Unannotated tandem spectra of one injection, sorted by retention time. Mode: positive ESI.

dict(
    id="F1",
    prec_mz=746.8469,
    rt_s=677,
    msms=[(151.0742, 3), (195.1011, 4), (226.9518, 6), (251.0896, 4), (263.1679, 4), (295.2595, 4), (313.1904, 3), (327.0756, 6), (334.2862, 6), (394.3180, 4), (417.3247, 3), (443.2226, 4), (459.8889, 3), (500.7581, 4), (579.3654, 10), (635.8888, 3), (693.3525, 9), (694.3934, 5), (695.3230, 3), (705.4951, 18), (707.7993, 3), (709.3816, 100), (710.3846, 27), (711.3862, 20), (744.4645, 3), (744.8447, 6), (745.1801, 7), (746.8425, 13)]
)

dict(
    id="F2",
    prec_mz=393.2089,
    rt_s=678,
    msms=[(149.0241, 7), (158.9659, 8), (160.9645, 8), (184.8891, 8), (226.0605, 8), (226.9514, 20), (276.9426, 8), (315.1555, 9), (325.2084, 8), (346.3171, 10), (357.7732, 11), (390.1914, 7), (391.2053, 5), (391.2882, 7), (393.2098, 100)]
)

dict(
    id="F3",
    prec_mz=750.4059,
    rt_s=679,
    msms=[(226.9501, 4), (453.2152, 2), (579.3589, 3), (653.3091, 2), (693.3540, 7), (694.3523, 3), (695.3472, 4), (696.3529, 3), (705.5049, 8), (706.5036, 4), (709.3813, 100), (710.3840, 41), (711.3818, 49), (712.3817, 24), (713.3876, 5), (713.4683, 2), (746.8405, 4), (747.8494, 4), (750.4024, 3)]
)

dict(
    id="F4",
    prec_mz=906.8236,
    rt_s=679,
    msms=[(158.9629, 21), (200.9529, 10), (201.0701, 9), (226.9513, 100), (232.8067, 10), (292.9115, 9), (294.9453, 13), (295.1536, 9), (348.2529, 10), (349.1783, 9), (362.9272, 14), (376.3792, 8), (430.9122, 16), (498.9060, 26), (576.3790, 9), (604.8065, 10), (634.8740, 11), (636.8881, 8), (702.8561, 18), (745.7831, 10), (774.1081, 9), (824.2656, 9), (838.8408, 10), (840.7516, 9), (903.5679, 12), (903.6978, 13), (904.5725, 21), (904.7271, 12)]
)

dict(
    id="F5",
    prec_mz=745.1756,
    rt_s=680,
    msms=[(133.0046, 4), (157.0470, 3), (163.9169, 4), (184.9106, 4), (226.9497, 11), (235.1233, 3), (265.9635, 3), (268.9724, 4), (326.0953, 3), (360.9005, 3), (362.9198, 9), (435.2477, 3), (519.3612, 4), (525.3517, 3), (560.4272, 4), (608.8754, 4), (651.8772, 4), (675.8489, 4), (703.5013, 4), (705.4922, 7), (709.0549, 4), (709.3818, 100), (741.5049, 3), (742.6721, 3), (743.4584, 5), (743.5178, 5), (743.5783, 6), (745.1828, 7)]
)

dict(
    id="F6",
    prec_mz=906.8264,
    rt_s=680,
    msms=[(158.9606, 12), (200.9504, 10), (221.0788, 10), (226.9510, 100), (241.1704, 8), (294.9406, 9), (321.8679, 10), (336.0240, 9), (362.9285, 37), (413.2526, 9), (430.9104, 20), (431.9197, 10), (478.7593, 9), (558.8495, 9), (566.8816, 10), (573.4105, 9), (634.4201, 16), (634.8847, 19), (636.4271, 15), (702.8657, 16), (721.4880, 9), (770.8551, 10), (772.3753, 13), (838.8882, 9), (849.5976, 11), (903.5707, 16), (904.5618, 15), (904.6768, 12)]
)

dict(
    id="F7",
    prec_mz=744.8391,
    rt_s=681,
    msms=[(123.0884, 4), (158.9658, 5), (226.9505, 8), (235.1266, 4), (272.0195, 6), (305.8445, 5), (313.2078, 7), (332.2504, 5), (362.9256, 7), (469.9299, 6), (537.8969, 4), (551.5201, 4), (578.8536, 5), (607.4863, 5), (611.8056, 4), (693.3394, 4), (704.4883, 4), (705.5093, 7), (709.3088, 4), (709.3767, 100), (709.5473, 5), (710.3765, 9), (711.5049, 4), (725.4761, 4), (741.5105, 7), (741.5782, 7), (742.4524, 4), (744.8365, 12)]
)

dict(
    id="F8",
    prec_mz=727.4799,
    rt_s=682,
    msms=[(132.9864, 4), (156.0437, 4), (199.1250, 3), (203.1272, 3), (207.1038, 6), (226.9525, 7), (237.9703, 3), (247.2072, 3), (320.8594, 4), (334.2775, 3), (339.1282, 3), (379.2307, 3), (395.2598, 4), (420.8905, 3), (422.8921, 4), (431.9082, 3), (498.9042, 3), (520.9869, 3), (592.8444, 3), (661.5172, 4), (662.5297, 3), (674.3708, 4), (685.4304, 11), (686.4409, 4), (706.5091, 3), (724.5743, 4), (725.4680, 7), (727.4803, 100)]
)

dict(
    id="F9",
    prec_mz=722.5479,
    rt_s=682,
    msms=[(158.9719, 24), (169.0476, 16), (198.1377, 16), (226.9508, 25), (228.9574, 15), (256.9613, 17), (265.9652, 16), (295.1506, 15), (351.2496, 15), (362.9240, 37), (387.9933, 16), (420.8912, 15), (436.2080, 19), (479.3222, 19), (515.9025, 16), (518.9357, 19), (518.9719, 19), (531.1113, 16), (533.2094, 17), (538.7615, 17), (552.0402, 15), (574.1459, 15), (598.7729, 16), (685.4284, 38), (705.4942, 34), (708.8651, 15), (718.7999, 21), (722.5566, 100)]
)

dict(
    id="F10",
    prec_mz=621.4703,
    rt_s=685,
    msms=[(138.0272, 8), (211.0568, 11), (212.0615, 5), (226.9537, 9), (240.0930, 4), (244.9216, 4), (253.1088, 5), (256.2563, 5), (281.1413, 4), (292.2039, 4), (295.1551, 8), (313.1657, 6), (313.2832, 5), (336.2687, 6), (363.2522, 4), (377.2544, 5), (394.2636, 6), (401.9464, 4), (407.2807, 7), (408.2881, 6), (420.7837, 4), (478.3472, 4), (575.4094, 5), (603.3781, 5), (618.4760, 14), (619.4050, 20), (619.4844, 6), (621.4676, 100)]
)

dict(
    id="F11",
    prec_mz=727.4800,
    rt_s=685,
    msms=[(99.0810, 4), (207.0988, 6), (208.0981, 4), (226.9525, 4), (252.8777, 8), (253.8852, 5), (257.0726, 3), (290.1318, 4), (303.1670, 3), (311.9132, 4), (313.1974, 4), (321.1795, 4), (349.1931, 4), (352.9034, 4), (356.9076, 3), (363.1573, 4), (391.1824, 3), (537.2834, 4), (592.8093, 4), (593.8149, 6), (645.3336, 4), (682.4720, 4), (685.4313, 13), (686.4408, 12), (687.5246, 5), (689.1067, 5), (725.4949, 7), (727.4789, 100)]
)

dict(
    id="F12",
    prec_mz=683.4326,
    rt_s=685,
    msms=[(90.9734, 8), (141.0907, 8), (158.9640, 14), (201.0757, 8), (221.0818, 9), (226.9486, 10), (227.0908, 10), (232.0845, 9), (242.2256, 9), (242.9230, 10), (269.1878, 10), (305.1524, 8), (323.1513, 9), (333.2355, 9), (343.1280, 8), (344.1942, 8), (365.1969, 8), (378.9188, 10), (515.7617, 9), (523.3829, 9), (547.4444, 10), (548.4340, 14), (614.7829, 9), (663.4540, 11), (680.5549, 9), (681.4709, 13), (681.5690, 11), (683.4321, 100)]
)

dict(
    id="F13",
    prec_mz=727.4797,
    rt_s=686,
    msms=[(123.0445, 3), (144.1737, 3), (158.9635, 8), (184.8878, 4), (208.1071, 3), (226.9499, 6), (247.1572, 3), (252.8733, 3), (270.8791, 3), (294.9387, 4), (314.1779, 3), (320.8656, 3), (324.1902, 3), (339.1476, 3), (400.2850, 3), (420.7967, 3), (454.8291, 3), (591.4807, 3), (684.5910, 3), (685.4348, 7), (686.4351, 6), (694.7199, 3), (706.5516, 3), (707.7582, 3), (712.2021, 3), (725.4771, 5), (725.8264, 3), (727.4802, 100)]
)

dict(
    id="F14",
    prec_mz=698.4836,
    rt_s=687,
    msms=[(71.9783, 6), (147.0797, 7), (158.9724, 12), (216.9295, 7), (218.9273, 7), (225.1280, 10), (226.9511, 100), (255.0508, 6), (255.2924, 8), (311.2908, 17), (345.1703, 14), (362.9348, 11), (430.9127, 22), (484.8325, 6), (498.9010, 10), (564.9177, 7), (566.8931, 12), (567.0104, 7), (632.3668, 6), (634.4080, 14), (634.8764, 11), (641.5435, 6), (646.7916, 6), (665.4031, 9), (680.4107, 7), (687.5049, 6), (696.5598, 7), (698.4870, 46)]
)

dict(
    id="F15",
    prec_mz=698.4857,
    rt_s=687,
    msms=[(157.1273, 12), (158.9654, 19), (216.1742, 9), (219.1338, 9), (226.9514, 31), (226.9892, 11), (291.1982, 9), (298.3154, 9), (311.2949, 19), (313.3182, 12), (332.2383, 9), (362.9270, 28), (392.9294, 9), (425.1375, 10), (426.8283, 11), (427.2272, 9), (430.9151, 31), (498.9070, 14), (509.3113, 10), (537.5159, 9), (540.8895, 10), (566.8969, 23), (610.4550, 9), (634.3972, 15), (647.4052, 9), (696.4389, 10), (696.6564, 18), (698.4921, 100)]
)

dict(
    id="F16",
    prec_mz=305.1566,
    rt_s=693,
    msms=[(45.9307, 7), (202.0727, 7), (238.9051, 7), (280.7737, 6), (303.1503, 10), (303.1789, 8), (305.1573, 100)]
)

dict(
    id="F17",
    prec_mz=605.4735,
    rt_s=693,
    msms=[(90.9770, 9), (107.9663, 8), (129.9966, 7), (157.1265, 10), (226.9531, 13), (228.2345, 9), (265.9663, 8), (266.9649, 7), (281.0488, 8), (282.3144, 7), (283.2603, 7), (283.3139, 10), (360.7220, 7), (377.2554, 7), (399.1017, 8), (401.9401, 10), (423.2563, 7), (469.9164, 13), (470.9911, 8), (480.9471, 7), (508.5408, 11), (536.4661, 7), (573.3096, 8), (574.5349, 7), (602.5949, 8), (603.3503, 10), (603.4138, 12), (605.4738, 100)]
)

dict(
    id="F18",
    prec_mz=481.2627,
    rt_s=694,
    msms=[(200.1450, 11), (226.9489, 11), (228.2705, 7), (244.2955, 11), (256.2590, 6), (256.2877, 7), (308.1839, 6), (323.1757, 6), (330.2551, 7), (343.1236, 6), (406.2985, 6), (441.2987, 15), (442.3040, 8), (451.7342, 6), (478.4973, 6), (479.3102, 8), (479.3628, 5), (481.2557, 100)]
)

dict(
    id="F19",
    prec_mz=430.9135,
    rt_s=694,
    msms=[(90.9484, 6), (129.9872, 6), (135.0524, 5), (142.0919, 5), (158.9658, 30), (160.0964, 5), (167.0705, 5), (177.1132, 4), (184.8877, 9), (193.0405, 4), (226.9503, 100), (227.9456, 5), (228.9521, 5), (252.8737, 5), (265.9640, 6), (266.9580, 4), (294.9299, 5), (304.1614, 4), (311.1425, 5), (311.2868, 5), (313.3126, 4), (362.2427, 5), (362.9315, 9), (428.2287, 6), (428.3029, 10), (429.2260, 5), (429.2533, 5), (429.3247, 11)]
)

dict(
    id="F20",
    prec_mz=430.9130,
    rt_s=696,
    msms=[(90.9748, 4), (142.0758, 4), (158.0586, 4), (158.9641, 25), (221.9675, 4), (226.9502, 100), (227.9554, 7), (228.9564, 11), (250.0059, 4), (293.9580, 4), (294.9397, 7), (294.9962, 4), (295.1295, 4), (297.2085, 4), (311.2890, 4), (313.3030, 4), (320.8619, 4), (323.2263, 4), (353.2623, 4), (360.9192, 4), (362.9256, 16), (364.9420, 4), (385.0658, 3), (390.3679, 4), (427.2915, 4), (428.7332, 4), (429.2661, 7), (429.3205, 23)]
)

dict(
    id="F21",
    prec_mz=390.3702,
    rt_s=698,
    msms=[(108.0785, 20), (173.0772, 18), (184.8901, 52), (252.8721, 19), (255.9767, 18), (257.0797, 16), (305.2089, 16), (308.1469, 15), (320.8630, 20), (367.2736, 18), (371.2339, 19), (387.2415, 15), (390.3713, 100)]
)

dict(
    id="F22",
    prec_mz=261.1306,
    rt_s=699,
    msms=[(90.9869, 3), (124.0045, 3), (165.0070, 3), (178.9859, 5), (188.9873, 3), (213.1182, 3), (217.8774, 3), (259.0746, 3), (259.1176, 2), (259.2219, 3), (261.1305, 100)]
)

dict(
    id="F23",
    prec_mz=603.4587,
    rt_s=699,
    msms=[(129.9856, 8), (142.0263, 6), (158.9651, 7), (179.0689, 7), (184.8893, 6), (200.9576, 6), (226.9536, 7), (263.1750, 6), (270.9774, 7), (293.2047, 7), (295.3046, 6), (313.2759, 8), (314.2765, 6), (349.2348, 10), (390.3689, 6), (401.9153, 6), (508.5494, 13), (509.5667, 5), (528.4364, 6), (535.4662, 6), (543.7531, 6), (561.5125, 6), (573.8262, 6), (586.4639, 6), (600.4675, 7), (601.3932, 7), (601.4622, 8), (603.4585, 100)]
)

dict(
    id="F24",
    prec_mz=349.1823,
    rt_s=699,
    msms=[(144.0041, 6), (156.1731, 6), (196.1482, 5), (309.2062, 6), (333.1490, 6), (346.2102, 5), (347.1292, 5), (347.1579, 5), (347.1959, 7), (347.2437, 5), (349.1836, 100)]
)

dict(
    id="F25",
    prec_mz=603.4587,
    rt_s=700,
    msms=[(94.0649, 2), (129.9877, 2), (135.0113, 3), (158.9693, 4), (226.9505, 4), (252.8778, 2), (267.0078, 2), (291.1935, 3), (360.2846, 3), (362.9267, 4), (383.3808, 2), (404.9166, 3), (430.9165, 3), (432.9180, 3), (439.4933, 2), (456.3407, 2), (469.9157, 2), (490.4176, 2), (508.5467, 4), (537.9343, 3), (566.8870, 4), (575.2473, 3), (600.4291, 4), (600.8193, 3), (601.2226, 3), (601.4676, 5), (601.5408, 6), (603.4604, 100)]
)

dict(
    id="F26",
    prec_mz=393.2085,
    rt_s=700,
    msms=[(158.9649, 15), (188.9814, 9), (191.0720, 8), (204.0044, 8), (226.9510, 15), (261.1669, 6), (317.1299, 7), (325.1581, 8), (381.8976, 8), (390.1559, 8), (390.2542, 6), (390.3680, 5), (391.3764, 5), (393.2095, 100)]
)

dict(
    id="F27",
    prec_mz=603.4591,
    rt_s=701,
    msms=[(125.0950, 2), (155.1103, 2), (158.9785, 3), (207.1005, 2), (216.9323, 2), (226.9497, 6), (233.0227, 2), (248.2095, 2), (263.2200, 2), (275.1803, 2), (291.1938, 7), (314.2663, 2), (332.2217, 2), (347.2191, 3), (348.2152, 2), (401.9347, 4), (420.1068, 2), (441.2144, 2), (508.5439, 5), (522.0595, 2), (560.5598, 2), (560.9651, 2), (561.0264, 2), (587.4457, 2), (601.3614, 2), (601.4667, 3), (601.5714, 2), (603.4603, 100)]
)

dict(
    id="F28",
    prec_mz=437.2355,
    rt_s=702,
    msms=[(107.9687, 9), (158.9635, 9), (184.8845, 6), (226.9472, 7), (249.1762, 9), (254.8600, 7), (298.3114, 8), (321.8758, 8), (328.2232, 7), (341.1994, 7), (371.1572, 10), (375.2782, 6), (391.2892, 7), (417.2481, 7), (421.8464, 8), (434.2811, 6), (435.2090, 9), (435.2732, 7), (435.3069, 6), (437.2342, 100)]
)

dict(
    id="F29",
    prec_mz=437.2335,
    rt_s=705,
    msms=[(133.0925, 7), (158.9690, 7), (165.0126, 8), (184.8968, 7), (197.9843, 8), (226.9554, 8), (228.2390, 6), (242.2785, 7), (249.0797, 6), (265.9661, 9), (272.9573, 6), (283.0847, 6), (301.1620, 7), (339.1670, 7), (357.1462, 7), (362.1433, 7), (371.1597, 7), (372.1726, 6), (391.8853, 9), (406.0806, 6), (435.2238, 6), (435.2826, 12), (435.3527, 6), (437.2374, 100)]
)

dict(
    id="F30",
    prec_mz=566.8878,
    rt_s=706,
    msms=[(158.9630, 40), (208.9405, 12), (226.9517, 100), (249.7421, 10), (265.9588, 13), (283.2614, 10), (292.9665, 11), (294.9432, 22), (362.9240, 96), (363.9271, 11), (364.9353, 14), (365.9395, 10), (401.9232, 9), (402.9492, 13), (430.9145, 61), (464.5407, 9), (465.2273, 10), (477.3593, 11), (498.9052, 11), (508.5562, 10), (522.5564, 33), (523.5607, 19), (530.5272, 16), (533.8333, 9), (563.3644, 11), (564.4968, 14), (564.6134, 10), (564.8751, 11)]
)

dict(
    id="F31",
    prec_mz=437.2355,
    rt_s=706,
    msms=[(158.9635, 16), (184.8839, 9), (188.0854, 9), (203.0734, 8), (214.2265, 10), (216.9178, 9), (226.9513, 8), (271.3280, 9), (316.1919, 8), (320.8706, 5), (321.9402, 7), (332.1725, 10), (371.1602, 14), (372.1639, 7), (381.3344, 8), (434.2949, 8), (434.3396, 8), (435.2402, 8), (435.3568, 10), (437.2348, 100)]
)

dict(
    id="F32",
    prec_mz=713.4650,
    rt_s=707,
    msms=[(129.1560, 9), (158.9651, 19), (162.0922, 10), (202.1124, 8), (205.1397, 8), (222.1154, 11), (226.9493, 12), (239.1622, 8), (264.2599, 8), (278.9759, 9), (282.3066, 8), (303.2531, 11), (362.9240, 22), (370.9158, 8), (388.2038, 8), (440.1601, 8), (465.4060, 9), (523.6142, 8), (550.4543, 10), (574.4922, 15), (624.8649, 8), (646.4099, 8), (664.4873, 8), (674.3583, 9), (710.4109, 9), (711.4353, 17), (711.5889, 14), (713.4669, 100)]
)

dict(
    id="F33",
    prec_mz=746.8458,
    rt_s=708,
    msms=[(197.9830, 9), (200.9540, 8), (299.9110, 9), (327.0777, 19), (343.1311, 8), (351.7260, 7), (379.2644, 11), (453.2136, 31), (468.3086, 8), (486.9234, 8), (540.8821, 10), (579.3589, 31), (580.3525, 12), (609.7982, 9), (658.1614, 7), (661.5509, 8), (693.3407, 16), (703.4948, 9), (705.5012, 61), (706.5031, 24), (709.3776, 100), (710.3831, 9), (711.3698, 20), (743.4429, 10), (743.6364, 11), (744.8417, 15), (745.1748, 26), (746.8462, 40)]
)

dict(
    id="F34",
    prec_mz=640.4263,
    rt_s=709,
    msms=[(122.0967, 100), (136.1072, 52), (151.1475, 46), (159.9659, 61), (163.1074, 45), (244.9214, 47), (254.2769, 46), (282.2935, 55), (283.2621, 50), (311.2957, 71), (319.2134, 45), (371.1512, 72), (383.9300, 45), (384.3357, 56), (399.2088, 46), (430.9085, 45), (517.4530, 46), (569.3097, 46), (571.4326, 91), (584.6260, 45), (599.5071, 48), (603.5340, 45), (604.3019, 51), (637.4138, 81), (637.4907, 52), (638.3945, 78), (638.5045, 54), (638.6741, 50)]
)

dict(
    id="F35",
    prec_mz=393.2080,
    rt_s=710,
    msms=[(158.1543, 8), (158.8659, 7), (158.9631, 20), (170.1520, 9), (179.0665, 6), (226.9478, 7), (227.9531, 8), (255.0766, 7), (261.1870, 7), (284.3033, 9), (303.1576, 7), (322.2510, 8), (367.9568, 7), (375.1574, 7), (390.2435, 8), (391.1800, 8), (391.2189, 8), (393.2099, 100)]
)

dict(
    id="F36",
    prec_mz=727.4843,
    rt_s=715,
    msms=[(129.9808, 2), (210.0463, 2), (226.9487, 2), (285.2708, 1), (293.0443, 1), (301.2192, 2), (301.8586, 2), (352.8959, 1), (404.9285, 1), (485.3138, 2), (521.2087, 2), (526.8489, 2), (546.2516, 2), (591.4651, 2), (629.4213, 1), (642.3679, 2), (657.3588, 2), (681.4689, 2), (682.4720, 1), (685.4305, 13), (686.4333, 7), (687.4412, 2), (695.8784, 1), (706.8201, 1), (725.0204, 3), (725.4620, 3), (725.5065, 2), (727.4858, 100)]
)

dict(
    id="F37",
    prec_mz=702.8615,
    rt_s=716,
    msms=[(117.0805, 8), (158.9647, 32), (216.9261, 8), (221.1825, 7), (224.2446, 7), (226.9513, 100), (294.9367, 14), (321.1669, 11), (348.1192, 7), (354.9005, 8), (362.9258, 34), (379.1914, 13), (401.9395, 8), (430.9145, 62), (437.9632, 9), (566.8812, 24), (575.8678, 8), (620.4262, 8), (634.4108, 11), (634.8686, 14), (635.4194, 8), (643.5652, 7), (698.9854, 14), (699.5062, 14), (699.6151, 9), (699.9952, 11), (700.2796, 7), (702.8526, 10)]
)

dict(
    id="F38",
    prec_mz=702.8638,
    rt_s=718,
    msms=[(158.9637, 20), (159.9661, 7), (218.9212, 7), (226.9504, 100), (305.1665, 9), (321.1676, 26), (361.2826, 8), (362.9217, 22), (366.8991, 7), (384.3479, 9), (419.4052, 7), (430.9169, 80), (431.9159, 18), (439.2145, 8), (481.2758, 8), (489.1492, 7), (495.2681, 18), (498.9029, 29), (551.3182, 10), (642.3747, 7), (663.4544, 14), (669.9432, 7), (698.9979, 7), (699.4533, 8), (699.4855, 13), (700.5077, 10), (700.5562, 9), (702.8607, 9)]
)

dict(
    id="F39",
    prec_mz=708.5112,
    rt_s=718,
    msms=[(158.9629, 10), (226.9532, 9), (235.1328, 6), (327.0724, 8), (352.6681, 6), (383.1342, 5), (421.3107, 6), (427.1726, 6), (439.2076, 16), (439.7562, 7), (465.0765, 6), (495.2663, 100), (496.2668, 27), (497.2759, 12), (551.3276, 31), (551.4086, 6), (552.3312, 36), (569.2930, 6), (607.3940, 27), (645.5969, 6), (663.1915, 6), (663.4530, 47), (664.4572, 36), (665.4554, 6), (694.5302, 5), (705.5058, 13), (706.1170, 6), (708.5118, 44)]
)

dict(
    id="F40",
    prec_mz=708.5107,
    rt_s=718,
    msms=[(147.1179, 5), (158.9593, 6), (226.0481, 5), (226.9512, 11), (336.9366, 5), (363.1695, 5), (383.1440, 11), (384.1367, 7), (407.3105, 5), (439.2015, 43), (440.2043, 13), (495.2664, 97), (495.3396, 7), (496.2678, 46), (497.2705, 6), (551.3279, 68), (552.3324, 18), (566.8951, 6), (607.3888, 22), (608.3998, 12), (640.4362, 5), (663.4503, 66), (664.4557, 38), (665.4522, 14), (705.4757, 6), (705.5527, 5), (706.5112, 5), (708.5072, 100)]
)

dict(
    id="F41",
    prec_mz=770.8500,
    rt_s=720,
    msms=[(108.1079, 44), (109.1123, 21), (112.1394, 8), (159.0041, 20), (227.0105, 100), (228.0113, 15), (230.9846, 9), (266.0240, 9), (363.0191, 28), (380.4108, 17), (431.0237, 26), (433.0254, 9), (441.8754, 13), (481.3914, 12), (496.4052, 9), (499.0279, 35), (500.0390, 12), (505.0528, 10), (567.0312, 29), (631.1236, 8), (635.0379, 15), (685.6119, 11), (699.5447, 11), (727.6682, 62), (728.6693, 39), (729.6790, 10), (745.3553, 8), (767.7349, 13)]
)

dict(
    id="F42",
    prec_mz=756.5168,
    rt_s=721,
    msms=[(130.0167, 8), (157.0253, 8), (227.0075, 16), (283.0529, 9), (327.1655, 8), (336.3960, 8), (357.2484, 8), (363.0157, 9), (365.2669, 12), (427.4312, 8), (433.0378, 9), (527.6985, 8), (585.0090, 8), (598.6300, 10), (616.5961, 8), (620.5952, 8), (621.6630, 17), (651.0096, 9), (663.6218, 12), (685.6110, 100), (686.6137, 66), (686.7531, 8), (686.9460, 8), (687.6210, 20), (688.6299, 19), (713.6442, 8), (714.6659, 9), (740.4847, 8)]
)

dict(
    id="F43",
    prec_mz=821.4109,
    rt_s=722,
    msms=[(106.1149, 8), (122.1600, 8), (159.0498, 9), (161.1916, 14), (162.1890, 8), (162.2111, 10), (163.2078, 11), (164.1903, 10), (227.0698, 21), (244.0689, 14), (353.3553, 8), (363.1215, 14), (369.4190, 10), (389.0468, 8), (431.1371, 10), (437.4233, 10), (488.5852, 16), (499.1563, 22), (503.1493, 10), (551.6981, 9), (606.3098, 9), (627.7252, 10), (685.7874, 89), (686.7906, 100), (687.8045, 24), (705.8364, 8), (817.9434, 10), (819.0579, 9)]
)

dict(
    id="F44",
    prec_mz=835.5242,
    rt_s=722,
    msms=[(136.1814, 10), (146.1911, 17), (159.0463, 41), (173.1676, 100), (174.1667, 24), (174.2209, 11), (175.2143, 21), (176.1549, 9), (176.2248, 20), (227.0678, 94), (275.2694, 11), (279.2072, 10), (284.1317, 9), (295.0967, 11), (325.2244, 11), (363.1109, 15), (427.4756, 11), (431.1364, 28), (499.1630, 15), (567.1855, 27), (568.1959, 12), (569.1818, 14), (635.2128, 38), (685.7844, 16), (687.8280, 9), (703.2337, 18), (784.2061, 11), (832.8066, 11)]
)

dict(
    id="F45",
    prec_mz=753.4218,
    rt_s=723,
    msms=[(165.1814, 4), (227.0643, 11), (235.2600, 6), (266.0957, 4), (327.2444, 8), (363.1175, 4), (411.4003, 4), (419.4751, 4), (419.9767, 4), (453.4549, 7), (509.1862, 4), (516.1501, 4), (579.6550, 10), (583.6868, 5), (685.6572, 4), (685.7890, 100), (686.7883, 35), (687.7946, 8), (705.8662, 13), (706.8672, 10), (707.8727, 8), (709.7457, 7), (710.7520, 6), (711.7596, 6), (713.8383, 4), (749.8704, 5), (750.9498, 13), (751.8589, 5)]
)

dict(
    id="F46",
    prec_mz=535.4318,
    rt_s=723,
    msms=[(130.0548, 76), (159.0428, 61), (163.0215, 54), (214.9113, 85), (229.0723, 55), (234.2016, 59), (237.1415, 49), (247.2594, 49), (267.0968, 61), (334.1277, 72), (336.9718, 52), (363.1210, 54), (363.2348, 63), (363.9850, 75), (369.3842, 61), (425.5224, 70), (431.1338, 59), (443.4934, 51), (454.0166, 49), (472.0331, 100), (493.4792, 63), (498.7257, 68), (506.3601, 49), (516.7614, 62), (520.8160, 69), (520.8553, 55), (533.1345, 56), (533.8256, 68)]
)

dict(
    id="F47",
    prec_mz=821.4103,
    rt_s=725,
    msms=[(122.1263, 7), (157.1276, 14), (158.0615, 7), (161.1476, 12), (162.1667, 21), (201.0968, 7), (227.0117, 23), (284.8877, 8), (291.2610, 7), (311.2176, 7), (363.0253, 11), (372.7860, 7), (378.4374, 8), (443.8280, 10), (486.4253, 11), (509.3608, 8), (554.3362, 8), (563.5123, 8), (563.9849, 8), (609.9799, 9), (684.2726, 9), (685.6058, 100), (685.7365, 8), (686.6210, 39), (687.6265, 10), (818.7930, 10), (819.7979, 16), (819.8563, 7)]
)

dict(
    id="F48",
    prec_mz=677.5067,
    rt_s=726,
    msms=[(205.1307, 10), (227.0151, 16), (252.9720, 9), (325.3537, 11), (363.0317, 14), (383.2374, 14), (407.0632, 13), (435.4030, 19), (439.3198, 18), (495.3957, 71), (496.4031, 15), (544.6177, 13), (551.4721, 24), (552.4672, 22), (567.0193, 10), (570.2040, 10), (590.6091, 15), (606.6618, 15), (607.5511, 15), (607.6589, 10), (607.6960, 16), (613.5150, 16), (636.5964, 15), (663.6256, 100), (664.6257, 45), (675.6240, 13), (675.6915, 14), (675.7294, 11)]
)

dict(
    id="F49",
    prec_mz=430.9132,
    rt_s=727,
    msms=[(50.0402, 4), (117.1308, 4), (159.0457, 19), (160.0482, 5), (167.2174, 5), (177.0949, 4), (193.8147, 4), (227.0696, 100), (228.0724, 13), (229.0798, 4), (261.0617, 4), (277.1399, 5), (295.0925, 9), (321.0330, 4), (363.1126, 4), (388.3441, 4), (415.4796, 5), (428.9481, 8)]
)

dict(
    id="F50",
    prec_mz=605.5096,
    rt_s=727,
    msms=[(118.9996, 39), (123.1526, 47), (130.0509, 39), (163.0858, 38), (227.0713, 38), (236.2546, 39), (263.2969, 64), (264.3067, 39), (266.0997, 43), (267.0624, 41), (285.3221, 37), (302.1613, 38), (323.3803, 100), (324.3910, 44), (402.1414, 40), (405.1076, 41), (437.4668, 39), (464.7802, 47), (471.3501, 40), (482.4180, 39), (483.7963, 44), (536.7417, 40), (537.5359, 37), (546.8903, 46), (579.1873, 44), (601.8062, 40), (603.6816, 43), (603.7234, 68)]
)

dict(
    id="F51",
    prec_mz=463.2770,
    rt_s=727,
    msms=[(133.0418, 43), (139.1469, 36), (159.0461, 45), (200.9547, 32), (227.0675, 100), (227.1282, 44), (243.2422, 37), (244.0656, 31), (257.0917, 61), (286.8609, 31), (289.0668, 41), (305.8474, 37), (335.3240, 30), (350.0342, 49), (381.3848, 38), (393.4124, 28), (395.2990, 35), (399.3982, 58), (428.4452, 34), (430.3056, 29), (430.3676, 36), (432.1287, 30), (446.1408, 42), (460.5260, 32), (461.5087, 27)]
)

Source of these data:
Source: Cyanobacteria
Instrument: maXis
Preparation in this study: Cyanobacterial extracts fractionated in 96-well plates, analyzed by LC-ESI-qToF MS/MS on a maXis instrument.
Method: LC-ESI-qToF MS/MS, maXis
Title: Cyanobacteria
MassIVE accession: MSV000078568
